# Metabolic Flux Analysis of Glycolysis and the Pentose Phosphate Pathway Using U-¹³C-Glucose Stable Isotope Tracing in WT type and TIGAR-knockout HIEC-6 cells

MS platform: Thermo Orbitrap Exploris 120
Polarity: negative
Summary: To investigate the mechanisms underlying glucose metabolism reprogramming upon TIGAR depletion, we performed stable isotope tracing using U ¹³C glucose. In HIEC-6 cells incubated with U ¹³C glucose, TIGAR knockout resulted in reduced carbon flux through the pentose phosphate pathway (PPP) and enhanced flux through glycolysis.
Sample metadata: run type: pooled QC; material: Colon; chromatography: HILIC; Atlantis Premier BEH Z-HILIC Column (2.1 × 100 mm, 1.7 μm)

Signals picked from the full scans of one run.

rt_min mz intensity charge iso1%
3.47 819.6719 2.6e4 - -
3.47 408.9869 2.5e4 - -
3.47 980.3421 2.4e4 - -
3.47 876.7576 2.3e4 2 98
3.47 675.0017 2.3e4 - -
3.47 904.2582 2.2e4 2 106
3.47 889.5102 2.2e4 - -
3.48 697.9949 5.0e4 - -
3.48 926.3434 3.6e4 - -
3.48 839.6646 3.4e4 - -
3.48 837.2589 3.4e4 - -
3.48 515.3264 3.3e4 - -
3.48 891.0077 2.9e4 - -
3.48 436.4870 2.7e4 - -
3.48 786.9981 2.7e4 - -
3.48 728.0047 2.6e4 - -
3.48 948.0038 2.6e4 - -
3.48 1048.0198 2.3e4 - -
3.48 981.0068 2.1e4 - -
3.49 840.9970 4.3e4 - -
3.49 587.3284 3.4e4 - -
3.49 553.9900 3.3e4 - -
3.49 661.3280 2.9e4 - -
3.49 786.3330 2.8e4 - -
3.49 516.9912 2.7e4 - -
3.49 697.6515 2.4e4 - -
3.50 838.7475 3.4e4 1 66
3.50 732.6639 2.6e4 - -
3.50 840.3286 2.5e4 - -
3.51 606.3276 2.7e4 - -
3.51 606.9936 2.6e4 - -
3.51 947.5037 2.3e4 1 42
3.51 933.2569 2.3e4 - -
3.51 946.2547 2.2e4 - -
3.53 471.0786 6.6e4 1 20
3.53 470.0822 3.6e4 - -
3.53 656.4353 3.3e4 - -
3.53 844.9795 3.0e4 - -
3.53 845.6470 2.9e4 - -
3.53 658.4320 2.9e4 - -
3.53 842.9833 2.3e4 - -
3.53 702.3091 2.3e4 - -
3.53 843.6507 2.2e4 - -
3.53 660.4292 2.2e4 - -
3.53 701.6433 2.2e4 - -
3.54 672.4095 4.8e4 - -
3.54 524.5438 3.1e4 - -
3.54 602.4707 2.3e4 - -
3.55 674.4062 5.3e4 - -
3.55 676.4030 5.2e4 - -
3.55 600.4732 3.5e4 - -
3.55 598.4756 3.3e4 - -
3.55 750.3354 3.2e4 - -
3.55 822.2712 3.1e4 - -
3.55 670.4131 3.1e4 - -
3.55 824.2696 2.9e4 - -
3.55 596.4782 2.5e4 - -
3.55 522.5464 2.4e4 - -
3.56 972.1333 1.0e5 - -
3.56 970.1354 9.0e4 - -
3.56 976.1267 6.9e4 - -
3.56 978.1238 6.5e4 - -
3.56 968.1379 6.2e4 - -
3.56 980.1185 4.5e4 - -
3.56 390.6551 3.7e4 - -
3.56 504.2634 2.6e4 - -
3.56 828.2604 2.5e4 - -
3.56 678.4005 2.4e4 - -
3.56 898.1976 2.3e4 - -
3.56 994.0977 1.7e5 1 48
3.56 854.2181 1.6e5 - -
3.56 636.4155 1.5e5 - -
3.56 614.4503 1.5e5 - -
3.56 616.4473 1.5e5 - -
3.56 1012.0695 1.4e5 - -
3.56 408.6264 1.4e5 - -
3.56 784.2797 1.3e5 - -
3.56 686.3866 1.3e5 - -
3.56 540.5174 1.3e5 - -
3.56 406.6289 1.2e5 - -
3.56 542.5147 1.2e5 - -
3.56 840.2421 1.2e5 - -
3.56 694.3743 1.1e5 - -
3.56 764.3131 1.0e5 - -
3.56 712.3452 1.0e5 - -
3.56 838.2458 1.0e5 - -
3.56 974.1303 9.5e4 - -
3.56 552.4967 9.4e4 - -
3.56 538.5199 9.0e4 - -
3.56 776.2908 9.0e4 - -
3.56 612.4533 8.7e4 - -
3.56 1033.0576 8.7e4 1 93
3.56 618.4444 8.6e4 - -
3.56 478.5642 8.6e4 - -
3.56 762.3168 8.5e4 - -
3.56 766.3098 8.3e4 - -
3.56 982.1150 8.3e4 - -
3.56 700.3618 8.1e4 - -
3.56 562.4832 8.1e4 - -
3.56 809.2642 7.8e4 - -
